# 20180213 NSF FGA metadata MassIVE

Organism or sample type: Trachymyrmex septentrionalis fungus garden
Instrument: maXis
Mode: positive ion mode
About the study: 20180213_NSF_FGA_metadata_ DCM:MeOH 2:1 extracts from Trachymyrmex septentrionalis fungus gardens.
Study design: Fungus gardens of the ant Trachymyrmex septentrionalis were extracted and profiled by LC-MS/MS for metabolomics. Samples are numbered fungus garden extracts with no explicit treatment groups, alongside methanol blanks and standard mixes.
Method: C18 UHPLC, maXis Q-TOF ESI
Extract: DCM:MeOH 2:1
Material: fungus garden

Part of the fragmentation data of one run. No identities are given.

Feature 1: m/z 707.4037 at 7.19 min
155.108, 8% / 195.108, 5% / 246.214, 4% / 263.242, 5% / 266.084, 4% / 267.116, 5% / 290.001, 5% / 339.145, 5% / 394.177, 4% / 409.246, 4% / 455.217, 5% / 466.018, 5% / 485.270, 5% / 661.326, 7% / 693.413, 6% / 705.240, 4% / 705.501, 6% / 707.407, 100%

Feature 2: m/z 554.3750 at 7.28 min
147.126, 9% / 176.115, 11% / 186.143, 15% / 283.260, 11% / 300.169, 14% / 309.135, 10% / 340.318, 14% / 340.344, 9% / 366.366, 10% / 374.217, 10% / 389.244, 10% / 394.241, 14% / 447.299, 11% / 497.305, 11% / 507.178, 9% / 535.983, 11% / 552.301, 10% / 554.369, 100%

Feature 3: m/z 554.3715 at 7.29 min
117.096, 68% / 123.119, 63% / 211.078, 49% / 229.096, 67% / 242.104, 66% / 284.267, 49% / 300.275, 76% / 331.245, 54% / 340.314, 70% / 340.341, 100% / 341.335, 87% / 384.716, 62% / 389.261, 60% / 425.289, 59% / 487.340, 49% / 494.339, 72% / 497.304, 89% / 523.135, 51%

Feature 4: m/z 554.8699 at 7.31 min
231.173, 8% / 267.193, 7% / 273.184, 8% / 283.260, 9% / 284.261, 9% / 286.033, 8% / 291.054, 8% / 313.190, 8% / 317.172, 8% / 340.319, 67% / 429.277, 10% / 447.272, 14% / 497.256, 10% / 497.306, 9% / 514.389, 8% / 522.305, 8% / 552.392, 7% / 554.865, 100%

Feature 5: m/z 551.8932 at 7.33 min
156.086, 25% / 175.132, 37% / 175.155, 22% / 181.122, 21% / 184.082, 29% / 202.188, 31% / 231.127, 26% / 232.124, 24% / 257.072, 23% / 270.092, 28% / 283.264, 32% / 287.158, 24% / 321.281, 21% / 340.321, 100% / 343.970, 23% / 495.007, 22% / 550.282, 23% / 550.334, 30%

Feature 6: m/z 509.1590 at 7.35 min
133.054, 8% / 138.051, 15% / 161.136, 6% / 163.099, 7% / 175.115, 6% / 225.045, 6% / 228.069, 7% / 239.089, 8% / 240.086, 23% / 262.180, 7% / 270.092, 100% / 270.992, 8% / 271.095, 34% / 272.125, 7% / 297.031, 8% / 322.175, 7% / 429.328, 7% / 506.423, 6%

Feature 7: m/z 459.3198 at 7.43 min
123.115, 41% / 165.073, 34% / 165.109, 62% / 173.140, 100% / 175.138, 50% / 176.123, 32% / 219.160, 36% / 232.158, 51% / 242.180, 43% / 267.137, 40% / 272.987, 26% / 298.244, 34% / 299.239, 34% / 319.172, 32% / 421.342, 46% / 438.312, 43% / 440.369, 34% / 457.281, 28%

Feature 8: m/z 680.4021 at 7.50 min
137.128, 53% / 182.117, 57% / 183.127, 45% / 206.137, 40% / 209.081, 81% / 219.169, 79% / 224.152, 45% / 277.044, 54% / 313.158, 45% / 319.196, 42% / 325.190, 58% / 366.277, 44% / 383.237, 58% / 401.240, 100% / 421.220, 51% / 459.315, 44% / 521.281, 47% / 590.247, 46%

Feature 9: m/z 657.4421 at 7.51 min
149.067, 9% / 163.121, 20% / 219.173, 19% / 220.186, 5% / 267.130, 100% / 268.132, 11% / 285.127, 7% / 323.193, 93% / 324.197, 23% / 415.189, 17% / 433.188, 17% / 471.247, 15% / 472.241, 4% / 490.193, 8% / 527.319, 19% / 528.291, 5% / 528.330, 5% / 529.330, 5%

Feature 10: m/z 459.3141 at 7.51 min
114.024, 5% / 137.048, 5% / 150.129, 3% / 187.157, 5% / 203.158, 4% / 219.166, 3% / 317.251, 2% / 319.214, 5% / 386.318, 5% / 396.298, 3% / 397.343, 4% / 411.270, 5% / 421.342, 7% / 442.392, 4% / 457.352, 8% / 459.313, 100%

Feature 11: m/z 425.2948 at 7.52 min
143.084, 80% / 153.106, 37% / 165.082, 27% / 185.083, 47% / 189.204, 34% / 190.152, 45% / 207.095, 41% / 214.159, 38% / 251.158, 100% / 251.913, 38% / 334.141, 34% / 343.185, 56% / 381.292, 45% / 387.168, 34% / 393.323, 28% / 407.297, 52% / 409.317, 40% / 423.197, 33%

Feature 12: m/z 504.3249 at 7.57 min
128.075, 31% / 142.901, 28% / 147.114, 28% / 150.122, 30% / 163.116, 33% / 165.106, 32% / 181.083, 30% / 181.121, 38% / 197.083, 75% / 211.119, 26% / 236.114, 28% / 236.135, 32% / 285.182, 28% / 331.165, 29% / 332.182, 39% / 364.269, 39% / 392.198, 100% / 501.309, 31%

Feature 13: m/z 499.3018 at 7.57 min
141.112, 9% / 146.115, 10% / 165.090, 6% / 182.123, 8% / 197.074, 8% / 208.142, 16% / 222.052, 6% / 232.753, 7% / 236.131, 21% / 237.152, 6% / 289.101, 9% / 304.967, 7% / 308.221, 6% / 390.199, 9% / 483.142, 6% / 497.324, 6% / 497.492, 6% / 499.305, 100%

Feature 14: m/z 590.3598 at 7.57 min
122.073, 41% / 156.079, 50% / 159.044, 39% / 167.057, 43% / 207.131, 77% / 223.108, 52% / 234.159, 100% / 260.160, 47% / 262.122, 42% / 262.149, 66% / 280.147, 57% / 487.208, 40% / 530.310, 70% / 530.354, 55% / 530.391, 39% / 531.213, 71% / 532.281, 77% / 532.392, 58%

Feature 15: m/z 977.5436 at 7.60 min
261.117, 12% / 337.055, 11% / 339.231, 20% / 415.290, 11% / 581.160, 15% / 637.172, 19% / 637.270, 25% / 637.381, 11% / 637.436, 12% / 638.438, 12% / 659.247, 100% / 659.407, 58% / 660.167, 14% / 660.247, 23% / 660.352, 11% / 660.401, 16% / 661.175, 15% / 661.268, 13%

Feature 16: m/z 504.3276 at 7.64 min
190.124, 21% / 191.103, 9% / 208.119, 7% / 208.133, 11% / 236.128, 46% / 239.143, 9% / 249.109, 8% / 254.137, 12% / 276.143, 8% / 332.182, 18% / 388.244, 9% / 392.175, 11% / 392.210, 19% / 444.304, 21% / 445.326, 9% / 448.286, 7% / 502.315, 12% / 504.327, 100%

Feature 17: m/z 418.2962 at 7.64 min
119.054, 39% / 127.069, 39% / 136.917, 33% / 149.129, 36% / 163.118, 42% / 173.083, 41% / 194.112, 29% / 211.108, 41% / 241.075, 50% / 304.123, 40% / 306.154, 100% / 307.174, 38% / 335.243, 22% / 365.178, 31% / 372.295, 26% / 416.275, 63%

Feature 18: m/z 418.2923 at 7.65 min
113.021, 10% / 189.165, 7% / 272.164, 8% / 294.112, 9% / 306.169, 21% / 321.210, 5% / 330.100, 6% / 346.104, 5% / 353.201, 7% / 357.320, 4% / 358.305, 6% / 362.229, 6% / 364.108, 6% / 374.216, 5% / 380.229, 5% / 416.259, 5% / 416.402, 3% / 418.288, 100%

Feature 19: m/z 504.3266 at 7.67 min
163.117, 34% / 190.114, 31% / 190.133, 49% / 218.126, 17% / 234.116, 21% / 236.113, 32% / 236.140, 71% / 237.139, 16% / 253.124, 23% / 254.108, 17% / 254.133, 36% / 254.152, 29% / 362.252, 16% / 388.221, 16% / 392.194, 22% / 393.207, 24% / 444.268, 100% / 445.322, 39%

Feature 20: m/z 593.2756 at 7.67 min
190.171, 56% / 234.155, 31% / 244.146, 41% / 280.157, 47% / 470.321, 43% / 530.356, 50% / 530.388, 40% / 531.348, 45% / 533.205, 59% / 533.260, 78% / 533.310, 45% / 534.290, 48% / 535.335, 29% / 565.270, 30% / 590.306, 44% / 590.382, 100% / 591.300, 30% / 591.400, 80%

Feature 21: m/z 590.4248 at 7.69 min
105.075, 31% / 115.077, 100% / 116.078, 46% / 117.085, 69% / 175.131, 43% / 214.120, 29% / 244.129, 40% / 251.186, 34% / 262.149, 42% / 273.212, 32% / 280.153, 32% / 420.230, 31% / 470.324, 49% / 530.313, 35% / 530.351, 36% / 530.413, 31% / 533.333, 36% / 588.345, 39%

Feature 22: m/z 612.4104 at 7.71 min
108.052, 24% / 109.075, 25% / 193.083, 27% / 263.095, 20% / 285.033, 19% / 291.128, 25% / 293.139, 23% / 331.221, 19% / 425.245, 22% / 445.310, 20% / 447.125, 21% / 447.285, 33% / 494.880, 19% / 573.460, 20% / 609.297, 32% / 610.251, 19% / 610.294, 19% / 612.412, 100%

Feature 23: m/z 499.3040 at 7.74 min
136.099, 3% / 155.086, 3% / 159.900, 2% / 193.125, 3% / 207.093, 2% / 211.103, 3% / 246.153, 2% / 256.825, 2% / 266.835, 2% / 269.144, 2% / 279.133, 2% / 335.185, 5% / 335.224, 16% / 336.231, 9% / 387.204, 3% / 496.446, 2% / 497.443, 2% / 499.307, 100%

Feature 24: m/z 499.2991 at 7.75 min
105.078, 3% / 107.049, 2% / 122.092, 2% / 149.089, 2% / 163.146, 2% / 167.071, 2% / 188.114, 2% / 197.891, 2% / 217.194, 3% / 223.079, 2% / 228.111, 2% / 238.065, 2% / 281.149, 2% / 331.172, 2% / 335.216, 16% / 387.216, 3% / 410.504, 2% / 499.299, 100%

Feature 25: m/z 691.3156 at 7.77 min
109.100, 21% / 237.111, 15% / 285.115, 15% / 291.120, 14% / 369.255, 14% / 370.184, 16% / 376.170, 15% / 516.246, 14% / 537.267, 14% / 550.503, 15% / 629.407, 44% / 629.458, 18% / 637.326, 14% / 651.040, 15% / 671.364, 14% / 689.423, 19% / 689.447, 16% / 691.310, 100%

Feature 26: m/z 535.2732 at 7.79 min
111.053, 12% / 197.126, 8% / 220.134, 10% / 221.130, 9% / 281.046, 11% / 294.134, 11% / 334.276, 10% / 355.072, 19% / 433.228, 10% / 435.264, 14% / 447.133, 10% / 447.223, 16% / 449.239, 17% / 464.273, 9% / 507.278, 25% / 508.273, 11% / 533.358, 14% / 535.271, 100%

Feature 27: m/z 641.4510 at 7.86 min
117.099, 70% / 187.196, 70% / 205.138, 70% / 213.124, 74% / 225.121, 69% / 295.130, 99% / 301.018, 71% / 333.168, 92% / 333.194, 100% / 337.141, 70% / 359.865, 87% / 371.240, 79% / 387.320, 74% / 393.220, 70% / 400.253, 93% / 448.249, 71% / 503.318, 72% / 639.250, 78%

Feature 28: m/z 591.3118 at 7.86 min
120.093, 35% / 137.130, 37% / 143.088, 46% / 188.113, 35% / 190.120, 56% / 199.113, 36% / 230.146, 37% / 235.127, 100% / 245.114, 68% / 254.141, 34% / 263.131, 61% / 281.141, 40% / 286.080, 34% / 322.113, 38% / 343.147, 35% / 350.168, 35% / 423.271, 39% / 519.231, 34%

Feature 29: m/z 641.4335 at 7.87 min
117.089, 5% / 178.888, 4% / 189.009, 6% / 199.135, 4% / 206.136, 4% / 217.161, 5% / 306.814, 5% / 333.167, 6% / 351.201, 4% / 441.319, 6% / 447.306, 5% / 514.077, 5% / 566.284, 5% / 618.584, 5% / 622.156, 6% / 639.283, 8% / 639.375, 5% / 641.435, 100%

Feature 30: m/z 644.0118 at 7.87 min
165.119, 7% / 227.165, 6% / 242.859, 6% / 259.127, 6% / 274.095, 9% / 282.281, 6% / 313.219, 6% / 337.396, 7% / 342.293, 8% / 374.262, 11% / 403.253, 8% / 491.392, 8% / 524.367, 9% / 581.374, 7% / 641.432, 100% / 641.934, 94% / 642.019, 6% / 642.434, 31%

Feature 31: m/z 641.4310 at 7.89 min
171.062, 4% / 175.128, 4% / 186.097, 5% / 197.157, 4% / 247.128, 4% / 251.196, 4% / 259.215, 4% / 301.208, 5% / 308.187, 3% / 396.231, 3% / 399.133, 4% / 447.298, 9% / 497.487, 6% / 552.265, 6% / 566.278, 4% / 621.410, 4% / 622.409, 4% / 641.431, 100%

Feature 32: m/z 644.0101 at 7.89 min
151.150, 6% / 163.091, 6% / 173.084, 6% / 200.796, 6% / 311.197, 5% / 311.305, 5% / 315.133, 5% / 345.170, 5% / 363.416, 4% / 382.217, 5% / 399.236, 5% / 439.317, 6% / 534.297, 12% / 535.292, 5% / 641.428, 93% / 641.931, 100% / 642.292, 6% / 642.431, 64%

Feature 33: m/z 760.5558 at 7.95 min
138.088, 12% / 156.090, 10% / 179.109, 11% / 184.071, 100% / 254.241, 10% / 272.256, 18% / 273.215, 9% / 274.252, 11% / 275.233, 16% / 278.249, 12% / 290.248, 15% / 291.261, 10% / 308.270, 17% / 436.340, 17% / 546.493, 17% / 563.497, 9% / 580.496, 9% / 758.569, 10%

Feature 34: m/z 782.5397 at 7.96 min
109.103, 9% / 184.073, 100% / 201.040, 52% / 202.040, 18% / 203.055, 24% / 320.260, 19% / 332.190, 13% / 390.298, 27% / 404.309, 14% / 404.330, 13% / 422.320, 13% / 423.315, 9% / 554.335, 14% / 555.333, 11% / 583.384, 14% / 583.405, 13% / 612.381, 12% / 613.399, 10%

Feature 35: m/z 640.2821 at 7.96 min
314.156, 26% / 379.068, 27% / 383.192, 27% / 390.271, 37% / 492.214, 29% / 507.269, 27% / 535.243, 26% / 536.273, 35% / 537.294, 26% / 550.264, 27% / 552.275, 100% / 553.283, 48% / 579.220, 47% / 579.265, 87% / 580.292, 66% / 593.285, 40% / 621.268, 27% / 640.281, 38%

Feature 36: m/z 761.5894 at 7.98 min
124.997, 9% / 177.146, 9% / 184.080, 100% / 185.065, 16% / 185.090, 12% / 191.146, 9% / 215.181, 14% / 247.066, 9% / 249.229, 12% / 261.228, 11% / 263.205, 11% / 269.176, 9% / 275.252, 9% / 292.265, 9% / 525.344, 9% / 546.492, 16% / 546.526, 13% / 667.206, 10%

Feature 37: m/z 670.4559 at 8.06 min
107.086, 8% / 149.096, 10% / 173.072, 8% / 175.161, 6% / 233.170, 9% / 245.164, 7% / 283.138, 6% / 322.978, 8% / 327.150, 7% / 343.255, 9% / 371.234, 6% / 387.221, 7% / 396.308, 6% / 556.409, 6% / 622.023, 33% / 623.034, 7% / 668.470, 7% / 670.455, 100%

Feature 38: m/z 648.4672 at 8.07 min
99.082, 28% / 101.116, 36% / 115.070, 44% / 123.120, 25% / 157.128, 47% / 159.166, 36% / 175.111, 36% / 175.133, 30% / 190.104, 30% / 227.161, 23% / 251.152, 23% / 295.191, 23% / 329.129, 22% / 474.247, 23% / 478.278, 25% / 541.364, 31% / 635.262, 24% / 646.421, 100%

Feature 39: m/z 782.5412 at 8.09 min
123.127, 12% / 147.095, 10% / 184.064, 100% / 184.086, 84% / 237.099, 10% / 252.158, 12% / 384.191, 12% / 521.347, 10% / 566.380, 11% / 567.376, 11% / 613.327, 16% / 638.358, 66% / 638.420, 30% / 639.294, 11% / 639.363, 26% / 639.443, 13% / 750.588, 13% / 780.528, 13%

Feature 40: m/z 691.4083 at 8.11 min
187.106, 8% / 193.195, 6% / 220.147, 6% / 260.164, 6% / 264.246, 6% / 267.138, 6% / 280.155, 7% / 298.146, 5% / 327.148, 5% / 344.172, 7% / 353.150, 6% / 365.116, 7% / 447.138, 7% / 579.244, 7% / 632.387, 6% / 675.408, 6% / 688.454, 13% / 691.417, 100%

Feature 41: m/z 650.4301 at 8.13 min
115.077, 14% / 158.066, 14% / 172.094, 14% / 173.127, 14% / 181.094, 15% / 284.142, 33% / 304.149, 13% / 396.270, 100% / 397.274, 17% / 412.227, 16% / 456.288, 24% / 457.277, 14% / 510.491, 19% / 568.407, 20% / 569.396, 31% / 590.385, 98% / 591.404, 40% / 592.405, 16%

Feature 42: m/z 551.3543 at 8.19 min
121.104, 9% / 139.070, 9% / 167.073, 32% / 168.066, 6% / 185.080, 53% / 201.080, 5% / 207.050, 6% / 209.068, 6% / 318.200, 6% / 325.110, 5% / 379.212, 24% / 437.255, 8% / 439.248, 9% / 440.223, 7% / 491.332, 23% / 492.333, 12% / 549.305, 9% / 551.362, 100%

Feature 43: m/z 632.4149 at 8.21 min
169.065, 7% / 211.093, 15% / 262.139, 23% / 266.132, 13% / 290.144, 11% / 293.140, 7% / 293.172, 17% / 308.141, 12% / 309.159, 8% / 460.268, 17% / 520.281, 14% / 572.385, 36% / 573.389, 13% / 576.355, 9% / 629.271, 11% / 630.260, 7% / 630.382, 28% / 632.411, 100%

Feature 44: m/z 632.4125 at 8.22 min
161.144, 10% / 191.179, 7% / 207.131, 7% / 212.091, 8% / 217.124, 7% / 290.141, 11% / 306.142, 8% / 308.147, 16% / 313.208, 8% / 460.258, 13% / 465.380, 7% / 518.282, 7% / 520.270, 9% / 570.387, 10% / 572.400, 37% / 629.271, 15% / 630.400, 11% / 632.415, 100%

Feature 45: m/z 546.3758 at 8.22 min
137.059, 63% / 165.048, 34% / 183.062, 100% / 212.119, 32% / 377.180, 34% / 432.211, 38% / 433.226, 34% / 434.248, 92% / 434.303, 31% / 435.235, 42% / 435.282, 30% / 489.298, 57% / 490.309, 28% / 543.432, 28% / 543.472, 44% / 544.350, 85% / 544.428, 49% / 544.483, 35%

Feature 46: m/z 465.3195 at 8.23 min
136.117, 5% / 141.053, 7% / 178.044, 6% / 192.100, 8% / 230.147, 5% / 247.176, 6% / 272.196, 6% / 297.080, 7% / 351.168, 10% / 352.185, 7% / 353.156, 7% / 353.195, 21% / 399.350, 6% / 408.295, 8% / 416.352, 7% / 427.298, 7% / 463.286, 18% / 465.314, 100%

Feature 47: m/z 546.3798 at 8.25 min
147.044, 9% / 153.102, 7% / 183.068, 10% / 221.044, 8% / 274.136, 7% / 305.184, 7% / 365.189, 7% / 432.249, 15% / 433.209, 10% / 434.263, 16% / 435.229, 10% / 435.290, 7% / 490.283, 10% / 544.302, 7% / 544.348, 19% / 544.378, 24% / 544.450, 8% / 546.385, 100%

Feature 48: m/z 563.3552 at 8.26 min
98.060, 26% / 105.067, 20% / 157.099, 18% / 161.058, 18% / 169.088, 61% / 197.083, 100% / 207.179, 20% / 225.184, 18% / 279.080, 25% / 391.196, 42% / 392.226, 20% / 409.220, 27% / 451.240, 41% / 503.319, 64% / 504.359, 32% / 505.344, 59% / 561.357, 34% / 561.404, 22%

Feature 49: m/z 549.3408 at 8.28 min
119.047, 24% / 165.034, 20% / 165.055, 61% / 165.087, 20% / 183.068, 25% / 266.142, 22% / 266.159, 20% / 376.188, 26% / 377.173, 27% / 378.195, 24% / 437.215, 35% / 439.233, 23% / 489.335, 25% / 490.357, 19% / 546.392, 31% / 547.263, 20% / 547.389, 41% / 549.338, 100%

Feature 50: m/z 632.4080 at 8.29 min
138.059, 21% / 147.119, 23% / 194.143, 22% / 220.144, 18% / 248.113, 35% / 249.113, 34% / 266.135, 25% / 267.131, 19% / 268.006, 20% / 278.175, 24% / 293.158, 64% / 293.190, 26% / 337.250, 31% / 503.218, 19% / 570.405, 20% / 571.322, 20% / 630.370, 28% / 632.400, 100%

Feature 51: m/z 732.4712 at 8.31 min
167.077, 38% / 215.107, 64% / 244.199, 34% / 260.173, 83% / 288.150, 44% / 306.142, 64% / 306.175, 100% / 306.210, 55% / 307.155, 48% / 311.140, 36% / 324.182, 45% / 324.213, 46% / 332.202, 38% / 500.257, 36% / 589.530, 37% / 671.420, 42% / 672.453, 89% / 673.410, 33%

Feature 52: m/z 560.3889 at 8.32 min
121.069, 12% / 177.088, 70% / 177.133, 11% / 179.070, 12% / 181.125, 38% / 193.123, 19% / 208.134, 39% / 236.129, 48% / 276.123, 21% / 336.143, 44% / 337.240, 11% / 383.272, 11% / 388.244, 14% / 446.254, 19% / 448.272, 100% / 449.273, 38% / 500.380, 17% / 558.372, 27%

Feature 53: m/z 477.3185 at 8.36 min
110.094, 8% / 147.118, 15% / 153.058, 28% / 178.055, 9% / 193.046, 10% / 194.866, 8% / 195.094, 12% / 206.114, 8% / 236.130, 9% / 294.175, 10% / 365.195, 11% / 366.207, 9% / 416.755, 8% / 421.347, 12% / 447.396, 8% / 463.028, 8% / 475.418, 13% / 477.318, 100%

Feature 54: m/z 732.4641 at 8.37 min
95.085, 10% / 98.099, 7% / 157.098, 7% / 184.075, 16% / 242.161, 14% / 258.157, 8% / 260.162, 7% / 280.264, 9% / 281.160, 8% / 288.152, 9% / 304.151, 13% / 306.173, 22% / 324.178, 10% / 552.497, 11% / 672.440, 28% / 672.493, 10% / 673.432, 13% / 732.467, 100%

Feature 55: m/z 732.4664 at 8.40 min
159.062, 8% / 184.079, 9% / 242.149, 15% / 276.218, 10% / 288.174, 18% / 298.271, 11% / 306.180, 19% / 324.187, 11% / 428.280, 8% / 552.505, 10% / 560.298, 14% / 672.424, 21% / 673.436, 14% / 728.498, 11% / 729.018, 26% / 729.499, 13% / 730.019, 10% / 732.476, 100%

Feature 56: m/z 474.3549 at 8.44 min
123.083, 2% / 135.066, 2% / 137.006, 3% / 151.073, 2% / 158.013, 2% / 169.064, 2% / 197.194, 2% / 207.127, 2% / 215.075, 2% / 250.108, 5% / 335.075, 2% / 360.225, 3% / 362.177, 2% / 362.228, 34% / 362.285, 3% / 362.360, 2% / 363.233, 12% / 474.352, 100%

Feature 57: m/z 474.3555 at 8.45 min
137.021, 2% / 137.066, 2% / 170.068, 3% / 188.036, 2% / 215.067, 2% / 250.104, 2% / 250.129, 3% / 251.110, 5% / 290.088, 2% / 362.225, 49% / 363.227, 7% / 363.281, 2% / 364.238, 2% / 413.271, 4% / 418.002, 2% / 472.232, 2% / 472.345, 3% / 474.352, 100%

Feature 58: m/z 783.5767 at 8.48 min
138.096, 3% / 146.985, 4% / 184.074, 100% / 185.086, 4% / 186.085, 2% / 207.997, 3% / 274.255, 2% / 301.145, 10% / 356.349, 2% / 375.132, 2% / 391.279, 7% / 392.253, 3% / 392.288, 3% / 393.296, 90% / 394.301, 17% / 413.209, 3% / 413.267, 60% / 414.271, 18%

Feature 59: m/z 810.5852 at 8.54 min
184.080, 11% / 269.198, 7% / 348.300, 6% / 359.130, 6% / 375.173, 7% / 384.152, 7% / 433.241, 5% / 433.302, 6% / 559.266, 6% / 582.344, 10% / 640.399, 14% / 666.413, 100% / 667.412, 33% / 668.403, 9% / 778.534, 13% / 779.528, 7% / 792.559, 11% / 793.570, 6%

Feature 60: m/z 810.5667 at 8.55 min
184.075, 3% / 348.281, 6% / 349.302, 3% / 384.165, 5% / 385.151, 3% / 622.423, 3% / 626.410, 7% / 640.407, 7% / 641.417, 4% / 641.454, 3% / 666.424, 100% / 667.422, 37% / 668.428, 7% / 778.549, 5% / 792.550, 6% / 792.598, 8% / 793.582, 7% / 810.569, 24%

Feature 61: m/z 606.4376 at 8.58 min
149.092, 13% / 190.126, 20% / 217.122, 34% / 218.128, 9% / 230.158, 9% / 235.135, 52% / 258.146, 69% / 276.158, 100% / 277.161, 16% / 322.167, 47% / 323.167, 10% / 336.177, 40% / 337.184, 14% / 364.177, 23% / 382.192, 10% / 434.289, 36% / 435.304, 15% / 606.446, 37%

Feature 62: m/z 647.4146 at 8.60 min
165.125, 14% / 166.137, 18% / 220.138, 18% / 235.132, 73% / 251.099, 15% / 281.138, 13% / 337.089, 14% / 404.223, 14% / 426.200, 13% / 428.261, 16% / 447.240, 13% / 474.276, 23% / 475.276, 15% / 492.335, 15% / 535.286, 18% / 588.406, 20% / 645.485, 34% / 647.414, 100%

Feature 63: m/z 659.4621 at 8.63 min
223.143, 27% / 227.180, 9% / 239.096, 14% / 257.104, 11% / 269.178, 11% / 313.172, 10% / 333.137, 25% / 335.273, 13% / 353.206, 16% / 381.154, 12% / 381.282, 12% / 487.328, 9% / 547.323, 13% / 577.474, 14% / 599.438, 28% / 600.453, 17% / 657.446, 23% / 659.466, 100%

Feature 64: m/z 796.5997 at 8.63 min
138.072, 8% / 184.062, 6% / 190.094, 8% / 221.105, 7% / 255.111, 6% / 300.198, 6% / 312.147, 8% / 341.018, 6% / 389.188, 8% / 492.192, 7% / 531.220, 6% / 609.244, 7% / 617.452, 6% / 627.483, 6% / 653.275, 9% / 716.455, 6% / 794.558, 14% / 796.596, 100%

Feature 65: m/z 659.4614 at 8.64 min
130.067, 6% / 193.086, 7% / 220.086, 7% / 239.096, 13% / 251.140, 10% / 269.146, 7% / 279.169, 9% / 333.140, 7% / 333.175, 9% / 334.134, 23% / 386.241, 7% / 417.269, 12% / 418.289, 8% / 487.347, 10% / 547.363, 12% / 599.451, 23% / 600.435, 11% / 659.468, 100%

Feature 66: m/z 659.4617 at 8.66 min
151.076, 14% / 165.089, 13% / 193.087, 17% / 221.086, 16% / 223.148, 16% / 239.096, 36% / 251.158, 13% / 269.156, 15% / 381.262, 20% / 443.326, 19% / 547.339, 20% / 577.453, 24% / 578.455, 31% / 578.488, 18% / 597.393, 13% / 599.381, 21% / 599.432, 100% / 657.453, 20%

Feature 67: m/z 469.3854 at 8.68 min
149.128, 7% / 161.129, 10% / 163.139, 10% / 175.013, 13% / 181.068, 12% / 195.066, 6% / 198.083, 6% / 199.090, 6% / 211.063, 6% / 263.169, 9% / 286.229, 8% / 287.271, 7% / 399.404, 6% / 413.386, 8% / 451.431, 6% / 467.325, 8% / 467.489, 7% / 469.389, 100%

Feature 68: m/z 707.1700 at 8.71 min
121.097, 22% / 149.039, 10% / 161.095, 10% / 225.034, 10% / 285.007, 11% / 293.210, 12% / 299.068, 21% / 303.061, 10% / 340.160, 10% / 342.037, 10% / 356.070, 19% / 357.064, 30% / 401.295, 29% / 454.400, 10% / 524.046, 11% / 565.452, 10% / 705.464, 10% / 707.172, 100%

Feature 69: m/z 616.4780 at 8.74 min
150.099, 26% / 166.121, 25% / 166.163, 24% / 213.083, 56% / 213.164, 26% / 215.078, 26% / 291.193, 24% / 310.021, 27% / 330.997, 22% / 331.967, 21% / 337.136, 21% / 345.211, 28% / 413.985, 22% / 443.341, 25% / 459.314, 22% / 477.944, 27% / 540.019, 31% / 616.483, 100%

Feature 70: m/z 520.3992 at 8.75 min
149.097, 18% / 163.114, 13% / 181.123, 7% / 190.121, 18% / 191.106, 28% / 192.107, 9% / 208.137, 6% / 209.117, 10% / 219.102, 5% / 232.135, 15% / 237.113, 7% / 250.144, 100% / 251.148, 13% / 278.136, 23% / 279.145, 10% / 296.148, 30% / 408.272, 14% / 520.399, 47%

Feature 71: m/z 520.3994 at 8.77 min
149.095, 7% / 163.108, 7% / 181.125, 7% / 190.121, 12% / 191.105, 27% / 191.139, 5% / 208.134, 6% / 209.114, 13% / 232.136, 17% / 237.112, 7% / 250.145, 100% / 251.146, 22% / 254.133, 5% / 278.139, 23% / 296.151, 31% / 297.163, 6% / 408.274, 12% / 520.394, 39%

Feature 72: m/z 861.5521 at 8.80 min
163.112, 10% / 219.173, 9% / 415.176, 100% / 416.180, 30% / 471.239, 76% / 472.244, 17% / 473.244, 9% / 527.300, 77% / 528.300, 19% / 529.306, 8% / 563.225, 16% / 581.232, 16% / 583.359, 8% / 619.295, 14% / 675.357, 19% / 731.417, 14% / 732.422, 6% / 861.547, 9%

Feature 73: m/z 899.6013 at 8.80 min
107.083, 4% / 219.174, 100% / 220.176, 10% / 221.180, 6% / 227.135, 4% / 305.973, 4% / 381.150, 3% / 420.155, 3% / 503.246, 3% / 537.243, 3% / 538.265, 6% / 565.242, 13% / 607.236, 4% / 625.282, 13% / 681.413, 3% / 682.454, 4% / 896.737, 3% / 899.596, 80%

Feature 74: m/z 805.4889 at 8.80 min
117.088, 19% / 163.113, 25% / 164.077, 21% / 206.199, 24% / 365.206, 17% / 384.310, 31% / 385.307, 20% / 415.170, 98% / 416.182, 29% / 443.247, 17% / 471.238, 100% / 472.234, 83% / 527.313, 69% / 528.263, 24% / 528.306, 36% / 563.211, 30% / 624.440, 19% / 731.390, 23%
